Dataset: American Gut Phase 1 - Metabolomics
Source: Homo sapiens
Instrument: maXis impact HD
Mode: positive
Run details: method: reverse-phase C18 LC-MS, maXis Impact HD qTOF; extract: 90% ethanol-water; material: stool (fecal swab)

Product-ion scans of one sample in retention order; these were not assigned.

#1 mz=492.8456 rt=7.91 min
strong (>30%): 311.2953
medium (5-30%): 89.0600 133.0844 177.1118 312.2983
weak (<5%): 83.0852 221.1372

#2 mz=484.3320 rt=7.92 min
strong (>30%): 311.2942
medium (5-30%): 133.0865 267.2687 312.2987

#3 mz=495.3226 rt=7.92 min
strong (>30%): 311.2948 495.3233
medium (5-30%): 89.0588 133.0841 177.1127 312.2983

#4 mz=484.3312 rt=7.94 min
strong (>30%): 311.2946
medium (5-30%): 95.0860 267.2683 312.2981 482.3939
weak (<5%): 133.0862 177.1112 481.2558

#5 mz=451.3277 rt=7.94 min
strong (>30%): 89.0590 133.0844 311.2957
medium (5-30%): 80.0563 83.0851 109.1084 134.0887 177.1113 221.1363 267.2737 312.2993 313.3057 449.3351
weak (<5%): 81.0697 87.0434 98.9870 173.9165 219.1194 309.1929

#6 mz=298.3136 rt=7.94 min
strong (>30%): 298.3122
medium (5-30%): 102.0933 223.1486 279.2344
weak (<5%): 169.1217

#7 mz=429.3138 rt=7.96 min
strong (>30%): 311.2939
medium (5-30%): 89.0586 95.0854 97.0998 123.1160 133.0874 267.2678 312.3002 427.3008
weak (<5%): 177.1143

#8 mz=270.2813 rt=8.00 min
strong (>30%): 270.2805
medium (5-30%): 83.0861 151.0722
weak (<5%): 85.0993

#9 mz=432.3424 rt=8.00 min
strong (>30%): 166.0873 311.2935
medium (5-30%): 98.9836 119.0693 120.0796 312.2974 432.3430

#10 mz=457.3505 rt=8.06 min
strong (>30%): 311.2959 457.3482
medium (5-30%): 112.0785 112.1191 120.0756 121.0325 129.0544 132.1075 142.0845 166.0873 312.3033 358.2874
weak (<5%): 135.8697 180.9229 184.1090 298.2433

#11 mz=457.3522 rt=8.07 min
strong (>30%): 311.2930 457.3485
medium (5-30%): 115.1110 147.1181 165.0484 166.0895 169.0946 171.0140 265.2957 267.2645 283.2754 309.9084 311.2580 312.2460 312.2991 313.3044 339.1715
weak (<5%): 97.1027 120.0788 201.9499 454.4331

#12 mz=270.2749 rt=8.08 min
strong (>30%): 241.1902

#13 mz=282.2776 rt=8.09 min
strong (>30%): 282.2814
medium (5-30%): 83.0855 89.0623 133.0799 154.1329 156.1443 163.1450 183.1741 241.0170 264.2758 265.2481

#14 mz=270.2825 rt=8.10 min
strong (>30%): 83.0858 85.1017 98.0966 112.1098 210.2226 219.9386 228.2313

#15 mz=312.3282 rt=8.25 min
strong (>30%): 312.3266
weak (<5%): 83.0847 175.0942 178.0759 209.1341 248.2077 251.2014 254.8705 268.2988 294.2529

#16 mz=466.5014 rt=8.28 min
strong (>30%): 466.4967
medium (5-30%): 87.0429 89.0602 101.0578 126.0227 128.0250 133.0825 141.1649 149.1313 163.1520 177.1100 199.1200 242.2437 245.1938 283.1643 302.0615 302.1421 340.2621 427.3942 445.3892 446.3893 464.3462

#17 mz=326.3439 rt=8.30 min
strong (>30%): 284.2958 326.3419
medium (5-30%): 95.0150 167.1817 211.2071 228.2306 253.0007 254.2488 280.2609 303.2798 310.3125 324.3274

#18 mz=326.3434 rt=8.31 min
strong (>30%): 326.3404
medium (5-30%): 85.0965 102.0900 242.1011 247.2375 284.2988 310.3148 312.0964 324.3034

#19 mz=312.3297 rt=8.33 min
strong (>30%): 83.0847 88.0733 97.1035 102.0905 124.1301 144.1377 158.1570 200.1978 228.2254

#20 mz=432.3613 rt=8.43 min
strong (>30%): 98.9843 191.1060 432.3629
medium (5-30%): 109.0999 116.9956 136.0911 137.0611 151.0759 169.0361 175.1194 179.0060 190.0950 191.0759 194.0884 194.9970 217.0020 229.0042 267.1719 373.7851 389.2210 414.3477 430.2852

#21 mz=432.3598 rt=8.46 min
strong (>30%): 98.9841
medium (5-30%): 164.0832 191.1058 213.0099 232.9944 283.2684 325.3154 430.3652 432.3535
weak (<5%): 99.0815 140.0089 179.0003 181.0853 199.0149 221.1114 343.2491 406.4634

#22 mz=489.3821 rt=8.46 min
strong (>30%): 311.2935
medium (5-30%): 81.0695 221.0414 265.0695 265.2545 311.1935 312.2665 312.2925 338.3073 487.3238
weak (<5%): 191.1872 315.2753 337.3231 344.7362 350.2909 377.1894

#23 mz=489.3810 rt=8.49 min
strong (>30%): 311.2953 312.2959
medium (5-30%): 87.0446 89.0559 107.0846 117.0841 127.1446 133.0830 134.0935 223.1070 290.1589 311.2215 313.3052 331.2227 335.1707 385.3750 404.8279 433.2006 433.2683 487.3178 487.3685 487.4181

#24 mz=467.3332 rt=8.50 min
strong (>30%): 467.3331
medium (5-30%): 101.0899 122.1074 131.0813 149.1322 153.0516 158.1537 162.0908 164.1492 177.1678 190.9833 232.2032 239.1483 286.1805 297.2568 312.3329 315.2926 392.2990 449.3385 452.3163 465.3569 465.4187

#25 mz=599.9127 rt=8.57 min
strong (>30%): 227.1979
medium (5-30%): 87.0460 117.0906 175.1359 190.8949 200.1803 202.1148 203.1320 213.0069 228.2103 235.1542 261.1626 283.2589 287.1344 294.1988 301.2155 363.3384 503.2871 580.5340 596.8655 597.4356 598.4118

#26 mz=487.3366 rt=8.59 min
strong (>30%): 375.2073 431.2691
medium (5-30%): 132.1015 141.0670 147.1182 153.1080 244.1208 263.0839 264.0969 295.2125 311.2124 314.2762 319.1387 320.1487 375.0938 376.2087 377.2109 387.1053 431.1953 432.2700 436.2960 466.3963

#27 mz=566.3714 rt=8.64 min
strong (>30%): 227.2021 566.3737
medium (5-30%): 117.0535 199.1707 228.2025 282.2767 283.2631 310.3074 311.2973 550.5272
weak (<5%): 87.0467 124.9961 133.0876 175.1291 211.2038 252.9650 263.0916 265.1938 285.2802 529.3386 555.3871 564.4428

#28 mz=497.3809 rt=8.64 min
strong (>30%): 494.5607 497.3816
medium (5-30%): 85.1017 87.0466 98.9855 205.2026 494.4988 495.4593 495.5733
weak (<5%): 137.0087 151.1390 154.0813 232.0914 266.2647 283.1738 291.2008 435.3553 435.3921 457.3454 467.4411 495.3356 495.4131

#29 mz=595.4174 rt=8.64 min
strong (>30%): 339.3274 595.4187
medium (5-30%): 87.0457 115.1140 117.0918 133.0863 156.1063 157.1207 184.0718 227.1993 231.1837 279.2299 282.2830 310.3116 311.2923 340.3258 577.4698 592.4675 593.4658 593.5967
weak (<5%): 115.0759 124.9986

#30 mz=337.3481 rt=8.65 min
strong (>30%): 337.3470
medium (5-30%): 81.0711 83.0593 83.0821 85.0632 109.1007 123.1187 124.1162 125.1288 304.6722 316.2686 321.3115 335.3315
weak (<5%): 89.0589 97.1002 108.0864 121.0994 163.1368 167.1869 319.3281 329.3184 329.8727

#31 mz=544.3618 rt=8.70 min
strong (>30%): 544.3594
medium (5-30%): 81.0303 81.0699 87.0446 116.0184 117.0935 186.1210 192.1820 200.1181 215.1457 217.2107 227.1979 255.1429 283.2720 284.2888 347.1750 361.1986 394.4207 423.2159 541.3748 541.4742 542.4119

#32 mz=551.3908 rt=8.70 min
strong (>30%): 339.3277 551.3921
medium (5-30%): 109.0979 115.0801 117.0900 128.0607 135.1336 149.1295 175.1311 177.1670 210.1874 227.1964 282.2739 311.2991 378.4127 477.4050 529.5011 533.4363 537.4172 549.1854 549.4302 549.4909

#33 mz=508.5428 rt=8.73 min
strong (>30%): 508.5457
medium (5-30%): 227.1978 256.2624 283.2592
weak (<5%): 82.0712 103.0790 135.1170 165.0899 177.1071 199.2063 215.1814 270.2923 284.1604 284.2997 311.0692 311.3045 312.2907 339.3305 390.2371 392.2322 448.6933 506.4726

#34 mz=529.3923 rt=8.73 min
strong (>30%): 117.0910
medium (5-30%): 79.0648 81.0315 87.0427 108.0861 137.1095 166.1282 175.1330 176.1322 195.0550 204.1491 205.0943 233.1703 233.2268 245.1420 291.2098 315.2415 458.3977 482.4165 488.3053 526.4203 527.3914

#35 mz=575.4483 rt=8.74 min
strong (>30%): 171.1362 255.2330 352.2593 572.4261 573.3502
medium (5-30%): 86.0636 111.1181 117.0922 131.0687 133.1022 175.1293 199.1727 227.2079 291.2318 312.2926 334.2389 468.8257 475.3795 541.4521 559.4685 572.0295 573.4334

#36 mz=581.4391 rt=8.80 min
strong (>30%): 581.4352
medium (5-30%): 81.0303 83.0846 117.0909 127.0344 133.1004 166.9292 175.1406 176.1331 226.8790 259.1156 262.2555 264.2704 280.3020 282.2967 298.3182 331.2057 443.3640 564.5597 579.3002 579.5083 579.5411

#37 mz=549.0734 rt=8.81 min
strong (>30%): 99.0828 117.0915 175.1336
medium (5-30%): 115.0778 116.0843 117.0727 118.0971 141.1255 146.1122 157.1245 173.1215 177.1106 234.0783 244.1657 255.2303 289.0612 311.2779 339.8621 349.2656 396.4151 497.3189 504.2986

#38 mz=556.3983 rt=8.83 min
strong (>30%): 117.0918 175.1347 186.1239 215.1450 264.2667
medium (5-30%): 81.0296 101.0947 146.1109 173.1240 201.8181 227.2039 233.1743 252.2789 265.2726 273.1945 291.2114 535.5288 536.4724 553.4042 553.8499 554.4105 554.8694

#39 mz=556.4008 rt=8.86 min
strong (>30%): 81.0311 117.0913 175.1353 176.1362 186.1228
medium (5-30%): 99.0838 111.1191 115.0718 118.0949 215.1404 221.1651 227.1977 233.1706 291.2260 302.7101 323.2188 341.2447 387.2560 540.4964 553.3515 553.4071 554.3433

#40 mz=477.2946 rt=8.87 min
strong (>30%): 98.9835
medium (5-30%): 116.9949 117.0910 120.0816 215.1625 251.0539 253.0436 267.1695 268.1875 363.1832 365.1758 401.8039 420.2267 421.2502 428.3273 435.3521 436.3696 472.8560 474.3622
weak (<5%): 155.0201 250.2663 419.2458

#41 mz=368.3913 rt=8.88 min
strong (>30%): 368.3894
medium (5-30%): 183.1880 349.3243
weak (<5%): 172.1185 172.1681 177.0843 184.1130 184.1620 221.1456 244.1860 256.2591 257.2657 269.1551 275.0565 285.0034 303.0173 313.1678 348.2290 349.3590

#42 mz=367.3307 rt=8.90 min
strong (>30%): 114.0907 116.1058 125.0957 144.1355 183.1871 184.1717 197.1851 208.2081 253.1936 256.2637 265.0355 311.2369 326.9026 331.3383 337.1829 367.3285

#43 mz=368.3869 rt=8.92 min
strong (>30%): 368.3890
medium (5-30%): 96.0222 128.1089 184.1668 212.2006 243.2893 247.2527 355.0109 366.3750
weak (<5%): 97.0627 109.0963 123.0800 153.1235 199.9047 224.2105 285.0003 321.2878 347.0870 351.3284

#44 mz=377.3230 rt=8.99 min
strong (>30%): 377.3192
medium (5-30%): 83.0827 89.0581 95.0841 98.9833 107.0819 126.1348 138.0942 146.8338 157.0999 183.1214 184.1160 197.1380 209.1301 211.1548 213.1631 251.1736 252.1819 253.1987 265.1999 293.2241 353.1751

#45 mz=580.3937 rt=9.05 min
strong (>30%): 580.3856
medium (5-30%): 109.1023 117.0873 186.1256 215.1455 227.1976 244.1670 255.2358 273.1870 281.2613 282.2827 283.2726 296.2595 296.2971 324.3002 334.2458 559.4703 561.4877 564.5432 577.4667 578.4138 578.4984

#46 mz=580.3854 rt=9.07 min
strong (>30%): 255.2333 282.2781 580.3893
medium (5-30%): 81.0150 115.0763 133.0847 157.1121 214.1358 233.1707 234.1850 254.2877 256.2728 270.3305 273.1744 283.2837 310.3108 323.3072 324.2912 516.8425 564.5283 565.5405 578.3970

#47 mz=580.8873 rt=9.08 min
strong (>30%): 117.0896 580.8944
medium (5-30%): 118.0986 151.1124 186.1232 206.1396 227.2027 228.2061 244.1470 247.1607 247.7497 277.2125 280.2630 281.2623 295.2673 296.2908 314.3041 335.2521 545.3834 546.5164 577.9084 579.2481

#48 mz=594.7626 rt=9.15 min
strong (>30%): 117.0912 175.1332 186.1249 244.1656 310.3095 327.3342 592.4680
medium (5-30%): 87.0409 103.0426 104.1096 176.1356 215.1424 233.1715 273.1850 279.1949 296.2944 302.7054 311.2935 312.3008 337.2766 349.2589 407.2523

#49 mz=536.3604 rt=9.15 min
strong (>30%): 282.2785 536.3610
medium (5-30%): 86.0328 98.9781 100.0771 111.1152 133.0817 198.9091 203.1273 223.0639 225.0424 251.0438 281.2933 283.2885 298.3119 299.3086 363.1657 375.1717 439.3332 520.5147 534.5113 534.5670

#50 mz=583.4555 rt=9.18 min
strong (>30%): 581.4399 583.4592
medium (5-30%): 117.0888 119.0857 149.1272 175.1350 202.8023 281.3002 311.2966 312.2194 337.2411 341.2153 524.2468 558.0174 562.5330 580.5408 580.5649 580.6062 581.2762 581.5629
weak (<5%): 233.1857 361.2491

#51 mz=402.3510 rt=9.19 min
strong (>30%): 137.0605 402.3484
medium (5-30%): 121.0647 138.0688 151.0775 177.0905
weak (<5%): 83.0872 86.1028 97.1005 115.0533 136.0480 137.0282 137.1124 139.0712 163.0788 201.0650 345.2839 359.2891 382.3368 399.8211 400.3581 400.4209

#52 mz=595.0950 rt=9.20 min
strong (>30%): 81.0326 117.0905 175.1336 186.1259 215.1469 233.1759 244.1701 310.3112
medium (5-30%): 108.0841 137.1113 157.1001 157.1252 204.1518 235.1635 273.1861 291.2170 311.2971 313.3072 487.3325 575.4385 592.4744 593.4601

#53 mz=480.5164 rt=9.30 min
strong (>30%): 480.5157
medium (5-30%): 87.0435 98.9852 157.0141 177.1221 194.1127 207.1223 217.1965 226.2254 256.2749 267.1764 284.1786 436.3887 437.3600 443.4861 478.4398
weak (<5%): 185.8718 214.2176 435.3558 465.3871 477.4276 478.3509

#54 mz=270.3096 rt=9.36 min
strong (>30%): 85.1003 135.1231 211.1690

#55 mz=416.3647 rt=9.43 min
strong (>30%): 151.0752 416.3657
medium (5-30%): 123.0787 150.0682 152.0824 177.0914 191.1053 205.1210

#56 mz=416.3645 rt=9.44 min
strong (>30%): 151.0757 416.3660
medium (5-30%): 150.0677 191.1061
weak (<5%): 152.0814 177.0931 192.1100 205.1239

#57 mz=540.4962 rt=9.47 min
strong (>30%): 252.2672 281.2992 282.2779 283.2816 480.4810 524.5026 537.5370 538.5417
medium (5-30%): 254.2450 265.2678 270.2817 281.2673 284.2805 299.3078 300.3104 372.0852 481.4797 497.4741 498.2759 519.4926 537.2499 540.4949

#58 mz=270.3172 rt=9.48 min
strong (>30%): 270.3173
medium (5-30%): 85.0639 85.1017
weak (<5%): 101.0579 116.1091 158.1822 268.7640

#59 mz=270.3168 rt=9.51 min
strong (>30%): 270.3159
weak (<5%): 85.1001 99.1182 127.1104 155.1823 211.2336 227.2632 242.2461

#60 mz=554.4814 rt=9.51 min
strong (>30%): 252.2702 264.2693 282.2832 518.4992 536.5056
medium (5-30%): 253.2794 256.2597 265.2675 268.2651 280.2611 283.2764 284.2892 300.2888 312.2545 480.1420 506.4982 519.4927 534.4869 537.5037 538.5194 552.5234 552.8455
